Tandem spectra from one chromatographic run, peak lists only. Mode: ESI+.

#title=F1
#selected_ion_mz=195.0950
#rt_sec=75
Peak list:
72.9361/0.08
110.0716/0.09
113.9640/0.25
115.9400/0.06
118.9250/0.27
133.9492/0.38
134.9551/0.11
135.0460/0.18
136.9314/0.06
138.0668/1.00
139.0707/0.11
//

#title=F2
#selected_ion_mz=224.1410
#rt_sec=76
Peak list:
58.0656/0.05
60.0798/0.05
79.0542/0.06
93.0699/0.29
97.9684/0.09
101.9523/0.07
121.0647/0.27
141.9589/0.06
165.0552/1.00
166.0583/0.13
//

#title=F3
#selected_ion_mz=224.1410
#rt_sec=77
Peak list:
79.0556/0.08
93.0697/0.31
97.9698/0.14
101.9495/0.16
121.0646/0.30
141.9591/0.07
165.0548/1.00
166.0560/0.09
//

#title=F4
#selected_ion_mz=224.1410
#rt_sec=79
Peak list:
79.0544/0.05
93.0706/0.26
97.9705/0.05
101.9501/0.10
119.0500/0.05
121.0647/0.23
141.9603/0.06
150.9539/0.04
165.0551/1.00
166.0589/0.07
//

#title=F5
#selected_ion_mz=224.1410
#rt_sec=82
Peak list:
79.0550/0.06
93.0699/0.28
94.0718/0.04
97.9683/0.08
101.9498/0.06
113.9654/0.05
119.0481/0.04
121.0651/0.36
133.9492/0.05
150.9510/0.05
165.0545/1.00
166.0560/0.08
167.9137/0.05
182.9662/0.05
//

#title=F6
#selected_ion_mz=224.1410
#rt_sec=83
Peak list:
79.0538/0.05
91.0538/0.04
93.0703/0.33
94.0735/0.04
97.9699/0.09
101.9491/0.06
119.0507/0.06
121.0646/0.23
138.9700/0.05
165.0560/1.00
166.0590/0.14
//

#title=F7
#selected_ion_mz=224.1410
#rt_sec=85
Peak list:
79.0555/0.05
93.0702/0.39
97.9684/0.08
101.9527/0.08
121.0654/0.27
165.0550/1.00
166.0565/0.11
//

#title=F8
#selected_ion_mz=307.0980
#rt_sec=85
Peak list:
139.0399/1.00
140.0433/0.14
151.0387/0.06
154.9012/0.05
163.0404/0.10
168.9142/0.06
169.0495/0.06
181.0483/0.15
230.9060/0.36
230.9198/0.29
232.9035/0.07
247.0573/0.05
249.8747/0.15
//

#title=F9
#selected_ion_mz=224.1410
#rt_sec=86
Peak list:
60.0807/0.04
79.0550/0.06
93.0697/0.36
97.9689/0.07
101.9494/0.05
113.9641/0.07
121.0659/0.29
138.9720/0.06
141.9265/0.04
165.0550/1.00
166.0584/0.10
//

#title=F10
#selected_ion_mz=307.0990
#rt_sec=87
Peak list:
139.0392/1.00
140.0448/0.09
151.0416/0.07
163.0390/0.07
168.9204/0.09
169.0481/0.05
181.0487/0.12
230.9018/0.09
230.9163/0.23
232.9046/0.05
249.8726/0.14
//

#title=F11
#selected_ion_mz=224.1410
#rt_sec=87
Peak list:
79.0555/0.04
93.0707/0.30
97.9694/0.06
101.9527/0.05
121.0655/0.23
165.0546/1.00
166.0577/0.12
167.9127/0.05
182.9612/0.04
//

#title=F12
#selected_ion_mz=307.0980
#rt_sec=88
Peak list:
139.0393/1.00
140.0434/0.10
151.0381/0.07
163.0398/0.11
168.9191/0.07
169.0489/0.06
181.0499/0.08
230.9019/0.10
230.9166/0.25
249.8627/0.05
249.8764/0.05
//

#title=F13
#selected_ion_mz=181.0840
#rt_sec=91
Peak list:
96.0553/0.06
97.9695/0.30
108.0560/0.17
110.0717/0.14
122.0582/0.05
135.0679/0.27
137.0829/0.44
138.0668/0.53
139.0702/0.05
141.9596/0.11
163.0372/0.06
163.0619/1.00
164.0642/0.12
//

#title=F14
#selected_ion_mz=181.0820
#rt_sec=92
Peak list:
95.9753/0.08
97.9687/1.00
98.9697/0.07
100.9333/0.11
113.9629/0.07
135.0451/0.14
137.0820/0.08
138.0664/0.10
139.0019/0.07
141.9592/0.38
153.0528/0.06
163.0397/0.52
163.0620/0.22
164.0418/0.04
//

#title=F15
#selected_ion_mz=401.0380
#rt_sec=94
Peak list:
139.0378/0.07
221.9613/0.13
285.0118/0.07
304.0050/0.05
317.9825/0.09
330.9890/0.20
331.9977/0.11
335.0049/0.15
342.9894/0.08
359.0030/0.04
359.9930/1.00
360.9967/0.40
361.9990/0.08
//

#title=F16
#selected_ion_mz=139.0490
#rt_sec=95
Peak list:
60.9882/0.11
65.0373/0.08
76.9978/0.11
80.9506/0.04
86.0030/0.10
93.0335/0.20
96.9592/0.07
98.9602/0.94
98.9850/0.27
99.9585/0.06
100.9567/0.23
101.9588/0.04
102.0136/1.00
110.0722/0.07
111.0444/0.24
120.0250/0.08
121.0296/0.25
121.9757/0.13
//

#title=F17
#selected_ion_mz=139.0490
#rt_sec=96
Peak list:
56.9632/0.08
67.9914/0.07
76.9962/0.10
79.0206/0.07
80.9730/0.07
86.0042/0.18
96.9594/0.06
97.9936/0.07
98.9607/0.69
98.9844/0.36
100.9568/0.36
102.0140/1.00
109.0769/0.08
111.0481/0.12
116.0073/0.08
120.0217/0.07
121.0311/0.12
121.0778/0.23
//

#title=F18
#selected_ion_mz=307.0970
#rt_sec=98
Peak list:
139.0397/1.00
140.0439/0.05
151.0429/0.06
163.0385/0.12
163.9574/0.08
169.0520/0.06
181.0523/0.10
207.9463/0.26
223.0592/0.06
225.9590/0.05
230.9116/0.19
248.9722/0.17
249.8725/0.13
//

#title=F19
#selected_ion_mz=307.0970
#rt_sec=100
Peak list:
139.0391/1.00
140.0436/0.08
151.0395/0.05
163.0418/0.08
168.9167/0.05
181.0484/0.08
207.9462/0.08
230.9063/0.18
230.9213/0.12
249.8730/0.05
//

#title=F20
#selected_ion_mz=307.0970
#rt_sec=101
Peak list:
139.0400/1.00
140.0427/0.11
151.0387/0.04
154.9026/0.09
163.0397/0.12
168.9174/0.08
169.0493/0.07
170.9173/0.06
181.0488/0.11
184.9136/0.07
228.9082/0.05
230.9128/0.36
249.8713/0.16
//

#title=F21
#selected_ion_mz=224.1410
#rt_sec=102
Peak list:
79.0537/0.11
91.0543/0.05
93.0700/0.33
97.9700/0.11
101.9503/0.09
119.0500/0.08
121.0660/0.24
137.9646/0.06
141.9582/0.07
165.0550/1.00
166.0590/0.08
182.9641/0.05
//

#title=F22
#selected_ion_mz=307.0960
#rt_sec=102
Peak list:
139.0399/1.00
140.0383/0.05
151.0393/0.07
163.0394/0.09
168.9176/0.09
181.0486/0.10
184.9143/0.06
230.9057/0.27
230.9191/0.17
232.9032/0.05
249.8727/0.12
//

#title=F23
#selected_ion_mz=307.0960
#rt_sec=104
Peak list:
139.0396/1.00
151.0390/0.07
163.0370/0.06
168.9182/0.12
169.0514/0.06
170.9127/0.05
181.0534/0.08
184.9114/0.06
195.0636/0.06
230.9120/0.58
231.8620/0.06
249.8738/0.10
//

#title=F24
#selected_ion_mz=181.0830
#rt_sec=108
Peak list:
97.9695/1.00
98.9609/0.06
100.9322/0.13
109.0292/0.09
113.9644/0.08
124.0521/0.22
126.0320/0.08
138.9995/0.05
141.9590/0.40
167.0348/0.05
//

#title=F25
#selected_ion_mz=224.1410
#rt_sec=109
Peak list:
79.0544/0.08
93.0704/0.39
97.9684/0.27
101.9510/0.12
119.0482/0.07
121.0649/0.33
122.0697/0.05
137.9646/0.05
141.9589/0.14
165.0553/1.00
166.0577/0.12
//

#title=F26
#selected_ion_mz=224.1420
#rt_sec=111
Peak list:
79.0541/0.07
93.0709/0.39
97.9688/0.24
101.9507/0.15
119.0508/0.04
121.0657/0.21
122.0676/0.04
141.9595/0.17
145.9306/0.05
164.0192/0.05
165.0556/1.00
166.0604/0.09
182.9637/0.05
//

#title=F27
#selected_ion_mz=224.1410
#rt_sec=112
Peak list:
79.0547/0.06
88.0227/0.05
93.0705/0.31
97.9695/0.20
101.9490/0.05
121.0651/0.25
122.0677/0.05
138.9717/0.05
141.9600/0.12
165.0548/1.00
166.0583/0.10
182.9593/0.06
//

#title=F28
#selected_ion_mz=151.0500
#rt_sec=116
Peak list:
70.9580/0.04
72.9369/0.38
95.0484/0.06
111.9690/0.06
113.9641/1.00
123.0445/0.31
133.0297/0.16
//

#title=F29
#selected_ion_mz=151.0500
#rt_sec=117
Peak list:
70.9428/0.04
72.9375/0.44
111.9689/0.06
113.9648/1.00
123.0448/0.11
//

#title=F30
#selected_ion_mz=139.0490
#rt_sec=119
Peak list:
60.9864/0.12
65.0413/0.06
80.9452/0.05
80.9747/0.10
86.0055/0.16
93.0355/0.12
96.9604/0.07
97.0297/0.05
98.9613/0.84
98.9855/0.30
99.9677/0.04
100.9555/0.18
102.0136/1.00
111.0449/0.26
116.0091/0.05
116.9731/0.05
120.0202/0.06
121.0289/0.23
//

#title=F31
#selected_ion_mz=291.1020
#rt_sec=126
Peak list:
123.0448/0.44
139.0398/1.00
140.0431/0.08
147.0446/0.15
165.0554/0.21
207.0658/0.15
//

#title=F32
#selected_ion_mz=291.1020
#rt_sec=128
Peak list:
123.0451/0.39
139.0395/1.00
140.0432/0.08
147.0451/0.15
165.0550/0.20
207.0655/0.14
//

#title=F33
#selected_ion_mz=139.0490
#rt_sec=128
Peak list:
60.9863/0.09
67.0528/0.04
76.9979/0.08
79.0216/0.08
80.9449/0.11
80.9750/0.05
86.0049/0.09
93.0341/0.08
97.9672/0.08
98.9607/0.56
98.9850/0.28
100.9568/0.23
102.0135/1.00
110.0712/0.12
111.0445/0.22
121.0315/0.05
121.9730/0.05
123.0416/0.08
//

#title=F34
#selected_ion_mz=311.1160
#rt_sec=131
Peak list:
194.0799/1.00
195.0823/0.10
214.0612/0.05
214.0769/0.04
251.0224/0.19
251.9952/0.06
//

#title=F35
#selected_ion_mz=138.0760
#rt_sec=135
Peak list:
69.0456/0.19
83.0601/0.29
96.9615/0.06
97.0399/0.04
98.9613/0.35
98.9844/0.10
100.9568/0.08
109.0389/0.09
110.0722/1.00
111.0442/0.05
122.0227/0.08
123.0434/0.21
//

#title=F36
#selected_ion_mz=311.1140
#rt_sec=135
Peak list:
134.9217/0.06
137.0590/0.08
149.0180/0.08
156.0286/0.08
163.0380/0.06
189.9691/0.07
193.0725/0.14
194.0803/1.00
195.0858/0.29
195.9409/0.06
200.9825/0.15
205.9885/0.06
208.9816/0.06
232.9500/0.11
251.0217/0.11
273.9819/0.06
277.1453/0.07
289.8972/0.06
//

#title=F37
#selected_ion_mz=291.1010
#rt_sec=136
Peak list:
123.0463/0.45
136.9322/0.07
139.0393/1.00
140.0413/0.10
147.0406/0.11
148.9357/0.07
165.0338/0.08
165.0538/0.19
166.9450/0.12
203.0651/0.07
207.0651/0.20
212.9409/0.11
214.9404/0.08
249.0067/0.15
249.0215/0.06
250.8831/0.08
251.0253/0.12
273.0734/0.06
//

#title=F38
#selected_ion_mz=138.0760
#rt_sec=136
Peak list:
69.0453/0.15
80.9427/0.04
83.0588/0.24
91.0571/0.04
96.9610/0.04
97.0400/0.07
98.9618/0.46
98.9849/0.10
100.9563/0.07
109.0416/0.12
110.0718/1.00
111.0742/0.09
123.0432/0.16
//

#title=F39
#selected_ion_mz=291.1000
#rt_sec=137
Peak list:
55.0067/0.15
123.0457/0.57
139.0399/1.00
140.0429/0.24
147.0450/0.26
148.0468/0.07
165.0527/0.10
207.0626/0.15
208.9756/0.16
212.9373/0.12
212.9484/0.06
214.9478/0.07
249.0122/0.20
249.0485/0.10
249.0781/0.11
249.8701/0.12
250.8831/0.09
251.0214/0.18
//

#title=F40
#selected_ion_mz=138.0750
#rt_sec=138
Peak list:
65.0390/0.04
69.0458/0.15
76.9978/0.06
80.9736/0.05
83.0609/0.24
86.0015/0.04
93.0309/0.05
96.9619/0.12
98.9606/0.64
98.9858/0.20
100.9583/0.13
109.0397/0.11
110.0715/1.00
111.0435/0.13
111.0723/0.06
120.0434/0.04
121.0290/0.14
123.0447/0.16
//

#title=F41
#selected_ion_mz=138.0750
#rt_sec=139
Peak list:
65.0396/0.07
69.0454/0.12
80.9459/0.09
83.0609/0.39
93.0318/0.06
93.0404/0.07
96.9611/0.14
97.9694/0.05
98.9612/0.94
98.9855/0.35
100.9549/0.20
109.0395/0.06
110.0726/1.00
111.0457/0.20
111.0734/0.10
120.0437/0.06
121.0290/0.22
123.0442/0.17
//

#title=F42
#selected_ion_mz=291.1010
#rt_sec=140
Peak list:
123.0446/0.40
124.0491/0.04
139.0395/1.00
140.0432/0.09
147.0444/0.16
165.0552/0.22
207.0662/0.19
//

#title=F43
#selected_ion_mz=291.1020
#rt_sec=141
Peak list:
123.0449/0.46
139.0398/1.00
140.0432/0.08
147.0447/0.16
165.0554/0.22
207.0658/0.15
//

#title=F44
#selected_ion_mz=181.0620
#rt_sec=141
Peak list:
95.9731/0.06
97.9691/1.00
98.9655/0.18
100.9351/0.09
100.9558/0.05
113.9640/0.08
139.0396/0.14
141.9600/0.52
153.0548/0.10
163.0406/0.05
181.0646/0.07
//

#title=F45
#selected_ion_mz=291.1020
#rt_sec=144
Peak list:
123.0447/0.44
124.0485/0.04
139.0398/1.00
140.0431/0.11
147.0444/0.15
165.0553/0.23
207.0654/0.16
//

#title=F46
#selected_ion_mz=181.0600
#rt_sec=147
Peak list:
56.9412/0.06
95.9733/0.07
97.9693/1.00
98.9605/0.13
98.9702/0.11
100.9329/0.11
113.9636/0.06
135.0433/0.06
138.9998/0.05
139.0404/0.12
141.9583/0.54
163.0402/0.16
//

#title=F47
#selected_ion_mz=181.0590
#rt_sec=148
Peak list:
95.9748/0.05
97.9695/1.00
98.9609/0.12
98.9730/0.07
100.9323/0.11
100.9568/0.07
113.9631/0.07
138.9997/0.04
139.0415/0.06
141.9591/0.48
163.0396/0.06
//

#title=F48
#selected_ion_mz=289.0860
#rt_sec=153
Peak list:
123.0450/0.09
139.0395/1.00
140.0425/0.06
147.0440/0.06
163.0394/0.09
165.0549/0.13
205.0513/0.05
//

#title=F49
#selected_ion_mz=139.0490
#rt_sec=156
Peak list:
80.9729/0.07
83.0577/0.07
86.0036/0.05
93.0335/0.08
96.9609/0.04
98.9614/0.70
98.9845/0.46
99.9655/0.05
100.9572/0.18
102.0130/1.00
110.0656/0.04
110.0734/0.12
111.0443/0.31
115.0512/0.05
120.0282/0.05
121.0270/0.25
121.9714/0.05
//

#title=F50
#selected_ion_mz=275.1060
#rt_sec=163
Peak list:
107.0500/0.26
139.0397/1.00
140.0426/0.08
149.0601/0.26
191.0710/0.18
//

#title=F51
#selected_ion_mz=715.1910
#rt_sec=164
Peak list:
107.0503/0.24
123.0444/0.41
147.0443/0.30
151.0383/0.15
231.0648/0.52
243.0634/0.13
255.0646/0.20
273.0755/1.00
274.0768/0.14
275.0544/0.42
285.0754/0.57
287.0558/0.38
393.0949/0.72
394.0981/0.18
409.0911/0.25
411.1079/0.30
443.0969/0.17
579.1143/0.16
//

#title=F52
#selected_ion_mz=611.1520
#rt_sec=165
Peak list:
139.0397/0.33
147.0451/0.18
153.0181/0.18
163.0373/0.11
263.0552/0.09
289.0715/0.26
289.0834/0.17
303.0497/1.00
304.0501/0.11
342.9890/0.11
358.9808/0.12
376.9895/0.15
402.9998/0.13
425.0857/0.14
443.1064/0.11
527.0160/0.22
528.0281/0.21
529.0358/0.11
//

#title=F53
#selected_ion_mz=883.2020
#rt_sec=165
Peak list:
123.0452/0.10
151.0393/0.09
153.0186/1.00
154.0210/0.10
255.0652/0.17
271.0596/0.54
272.0639/0.11
273.0750/0.11
287.0525/0.14
303.0501/0.12
331.0457/0.27
393.0958/0.38
394.0977/0.10
409.0921/0.53
410.0945/0.14
425.0856/0.13
563.1182/0.33
564.1224/0.11
//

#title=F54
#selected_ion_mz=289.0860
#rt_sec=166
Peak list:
137.0245/0.09
139.0396/1.00
140.0437/0.10
151.0405/0.07
163.0398/0.17
165.0558/0.04
179.0706/0.07
205.0515/0.20
271.0605/0.04
//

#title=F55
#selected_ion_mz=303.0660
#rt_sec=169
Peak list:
133.0293/0.04
139.0394/0.12
153.0191/0.40
153.0534/0.04
161.0265/0.05
179.0345/1.00
180.0365/0.09
203.0338/0.10
287.0550/0.20
288.0586/0.06
//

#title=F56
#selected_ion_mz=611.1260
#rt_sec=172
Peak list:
139.0382/0.44
153.0191/0.38
163.0393/0.11
217.0528/0.12
238.1024/0.12
238.1123/0.06
250.1090/0.09
262.1085/1.00
263.1030/0.08
263.1153/0.15
289.0728/0.18
303.0488/0.44
304.0512/0.08
327.0880/0.14
355.0781/0.33
400.1392/0.46
401.1436/0.11
570.1619/0.16
//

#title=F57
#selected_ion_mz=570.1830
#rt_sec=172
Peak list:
139.0389/0.04
217.0490/0.07
238.1072/0.14
250.1076/0.45
251.1119/0.07
262.1076/1.00
263.1107/0.16
327.0863/0.09
355.0809/0.25
356.0816/0.05
400.1387/0.60
401.1424/0.16
//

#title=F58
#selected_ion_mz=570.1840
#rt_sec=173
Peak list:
205.0498/0.10
238.1076/0.05
250.1077/1.00
251.1105/0.17
262.1074/0.58
263.1106/0.09
355.0806/0.04
400.1396/0.24
401.1422/0.06
//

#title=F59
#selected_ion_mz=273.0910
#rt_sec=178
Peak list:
123.0442/1.00
124.0471/0.06
135.0456/0.05
139.0403/0.14
147.0448/0.14
150.9502/0.05
151.0441/0.04
152.8992/0.05
163.0401/0.05
163.0759/0.06
165.9388/0.07
179.9354/0.08
189.0554/0.06
193.9302/0.15
195.9362/0.16
255.0661/0.09
//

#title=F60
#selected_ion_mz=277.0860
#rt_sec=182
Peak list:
139.0398/1.00
140.0428/0.09
151.0391/0.10
163.0396/0.06
203.0708/0.06
231.0647/0.17
259.0586/0.11
//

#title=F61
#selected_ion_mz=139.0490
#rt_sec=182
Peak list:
56.9645/0.07
59.9317/0.05
67.0538/0.11
76.9999/0.06
80.9728/0.10
83.0471/0.11
93.0327/0.07
95.0482/0.05
98.9611/0.73
98.9848/0.59
99.0088/0.05
100.9573/0.26
102.0132/1.00
110.0726/0.12
111.0450/0.44
120.0250/0.07
121.0291/0.10
121.9719/0.06
//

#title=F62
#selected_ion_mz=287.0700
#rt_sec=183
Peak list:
111.0109/0.06
123.0467/0.13
139.0399/1.00
140.0443/0.09
147.0441/0.06
151.0387/0.08
153.0178/0.11
162.0335/0.06
163.0406/0.15
165.0553/0.09
179.0709/0.06
205.0508/0.16
206.9335/0.08
208.9744/0.05
227.1043/0.07
241.0499/0.06
249.0476/0.05
255.1004/0.07
//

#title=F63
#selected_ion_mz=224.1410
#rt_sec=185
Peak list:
79.0482/0.04
93.0696/0.39
97.9693/0.21
101.9507/0.13
121.0651/0.28
141.9586/0.09
165.0549/1.00
166.0583/0.08
//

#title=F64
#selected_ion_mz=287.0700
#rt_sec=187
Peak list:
107.0475/0.06
123.0437/0.23
139.0387/1.00
147.0455/0.07
151.0383/0.10
151.0768/0.07
153.0130/0.10
163.0381/0.15
165.0520/0.11
165.0864/0.15
168.9158/0.12
189.9683/0.06
205.0498/0.19
207.0641/0.11
207.9375/0.11
231.0672/0.06
241.0493/0.07
249.0719/0.06
//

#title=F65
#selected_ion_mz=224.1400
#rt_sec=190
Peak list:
79.0548/0.08
93.0708/0.28
97.9687/0.10
101.9512/0.05
119.0510/0.05
121.0655/0.22
137.9656/0.04
141.9596/0.08
165.0554/1.00
166.0573/0.09
//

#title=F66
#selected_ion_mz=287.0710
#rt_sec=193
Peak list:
119.0530/0.12
123.0463/0.30
139.0396/1.00
140.0409/0.17
147.0408/0.14
151.0380/0.12
153.0181/0.44
163.0392/0.66
165.0511/0.15
165.9125/0.13
187.0362/0.15
205.0480/0.12
206.9380/0.20
208.9844/0.11
225.1147/0.16
231.0162/0.10
241.0475/0.11
249.0388/0.32
//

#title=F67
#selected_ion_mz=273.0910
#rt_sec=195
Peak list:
107.0482/0.07
121.0648/0.05
123.0450/1.00
124.0490/0.09
139.0385/0.28
147.0446/0.61
148.0494/0.12
149.0578/0.10
152.9010/0.07
153.0188/0.96
154.0236/0.08
163.0401/0.12
165.9380/0.06
175.9178/0.05
189.0567/0.10
193.9299/0.24
195.9381/0.10
271.0583/0.10
//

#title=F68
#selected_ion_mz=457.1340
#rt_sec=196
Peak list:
123.0449/0.93
124.0487/0.07
139.0397/1.00
140.0426/0.07
151.0396/0.16
167.0349/0.44
273.0742/0.12
//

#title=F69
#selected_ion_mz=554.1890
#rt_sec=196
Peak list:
205.0495/0.09
250.1076/1.00
251.1110/0.16
262.1060/0.14
384.1432/0.10
//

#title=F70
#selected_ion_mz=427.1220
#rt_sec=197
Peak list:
107.0496/1.00
108.0526/0.09
139.0397/0.83
140.0417/0.08
151.0386/0.04
153.0188/0.34
257.0820/0.11
275.0923/0.20
276.0920/0.05
//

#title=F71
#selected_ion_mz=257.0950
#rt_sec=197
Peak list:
107.0497/1.00
108.0529/0.12
131.0500/0.06
136.9324/1.00
139.0422/0.07
147.0447/0.08
163.0395/0.06
173.0583/0.05
177.9585/0.06
178.9407/0.04
180.0538/0.07
229.0502/0.05
239.0733/0.08
240.0748/0.04
255.0654/0.23
//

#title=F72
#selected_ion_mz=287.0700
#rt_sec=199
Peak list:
111.0075/0.04
123.0453/0.05
139.0398/1.00
147.0434/0.05
151.0404/0.06
153.0180/0.19
162.0262/0.05
163.0395/0.43
164.0419/0.05
203.0015/0.04
205.0486/0.17
247.0597/0.04
249.0475/0.07
271.0567/0.05
//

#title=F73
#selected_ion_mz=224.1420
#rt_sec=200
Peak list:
58.0667/0.04
79.0543/0.10
93.0701/0.30
97.9696/0.21
101.9514/0.11
119.0494/0.04
121.0652/0.32
141.9592/0.10
165.0548/1.00
166.0576/0.13
//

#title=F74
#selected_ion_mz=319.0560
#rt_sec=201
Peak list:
137.0614/0.88
139.0384/0.69
147.0446/0.68
149.0061/0.49
151.0397/0.65
153.0191/0.88
160.9813/0.45
162.9936/0.48
163.0415/1.00
200.9846/0.61
217.0502/0.72
232.0022/0.70
241.0729/0.71
262.0467/0.48
263.0605/0.60
273.0078/0.52
281.0144/0.43
304.8327/0.69
//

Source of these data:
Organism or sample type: Camellia sinensis
Sample: material: green tea
Dataset: Interlaboratory Comparison of Untargeted Mass Spectrometry Data Uncovers Underlying Causes for Variability
